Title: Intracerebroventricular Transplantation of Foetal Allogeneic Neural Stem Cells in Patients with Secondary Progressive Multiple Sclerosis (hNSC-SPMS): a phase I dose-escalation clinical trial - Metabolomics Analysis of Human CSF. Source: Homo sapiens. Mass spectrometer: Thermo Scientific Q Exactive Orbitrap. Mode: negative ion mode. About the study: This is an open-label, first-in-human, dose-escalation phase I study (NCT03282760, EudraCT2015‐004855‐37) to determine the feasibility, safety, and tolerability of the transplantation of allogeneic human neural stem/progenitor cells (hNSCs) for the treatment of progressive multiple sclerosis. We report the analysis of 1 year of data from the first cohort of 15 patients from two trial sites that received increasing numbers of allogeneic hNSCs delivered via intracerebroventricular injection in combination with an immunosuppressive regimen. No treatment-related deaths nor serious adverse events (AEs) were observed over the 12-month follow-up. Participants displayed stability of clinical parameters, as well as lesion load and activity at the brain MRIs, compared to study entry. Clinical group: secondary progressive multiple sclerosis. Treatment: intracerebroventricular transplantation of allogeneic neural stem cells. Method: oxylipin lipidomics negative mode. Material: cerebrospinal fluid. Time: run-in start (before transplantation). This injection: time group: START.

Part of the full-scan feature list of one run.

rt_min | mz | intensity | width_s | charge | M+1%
3.28 | 436.9682 | 3.5e4 | 1 | - | -
3.28 | 246.9944 | 3.4e4 | 3 | - | -
3.28 | 507.0306 | 3.4e4 | 1 | - | -
3.28 | 383.0327 | 3.4e4 | 2 | - | -
3.28 | 364.9311 | 3.2e4 | 1 | - | -
3.28 | 446.9948 | 2.9e4 | 2 | - | -
3.28 | 397.0034 | 2.9e4 | 2 | - | -
3.28 | 282.9952 | 2.8e4 | 2 | - | -
3.28 | 330.2369 | 2.6e4 | 3 | - | -
3.28 | 210.9549 | 2.4e4 | 1 | - | -
3.28 | 173.0299 | 2.4e4 | 51 | - | -
3.28 | 595.1211 | 2.4e4 | 6 | - | -
3.28 | 457.9653 | 2.3e4 | 2 | - | -
3.28 | 433.0072 | 2.1e4 | 1 | - | -
3.29 | 145.9297 | 7.4e4 | 4 | - | -
3.29 | 419.9603 | 6.6e4 | 2 | - | -
3.29 | 159.9748 | 5.6e4 | 77 | - | -
3.29 | 164.8947 | 4.2e4 | 147 | - | -
3.29 | 443.8995 | 4.2e4 | 2 | - | -
3.29 | 247.9828 | 3.5e4 | 57 | - | -
3.29 | 484.9498 | 3.2e4 | 2 | - | -
3.29 | 215.0044 | 3.0e4 | 3 | - | -
3.29 | 408.9305 | 2.8e4 | 2 | - | -
3.29 | 459.9805 | 2.7e4 | 2 | - | -
3.29 | 172.9571 | 2.5e4 | 16 | - | -
3.29 | 217.1122 | 2.5e4 | 58 | - | -
3.29 | 453.9278 | 2.3e4 | 1 | - | -
3.29 | 367.0339 | 2.0e4 | 2 | - | -
3.30 | 180.9727 | 1.1e5 | 72 | - | -
3.30 | 221.9830 | 5.2e4 | 67 | - | -
3.30 | 283.1918 | 2.5e4 | 7 | - | -
3.30 | 296.0023 | 2.4e4 | 61 | - | -
3.30 | 582.1417 | 2.0e4 | 50 | - | -
3.31 | 261.0985 | 2.7e4 | 9 | - | -
3.33 | 285.2073 | 2.8e4 | 11 | - | -
3.33 | 177.0913 | 2.7e4 | 4 | - | -
3.34 | 174.8284 | 2.2e4 | 3 | - | -
3.36 | 243.1602 | 6.6e4 | 5 | - | -
3.36 | 195.8104 | 2.3e4 | 5 | - | -
3.38 | 340.9810 | 2.1e5 | 6 | - | -
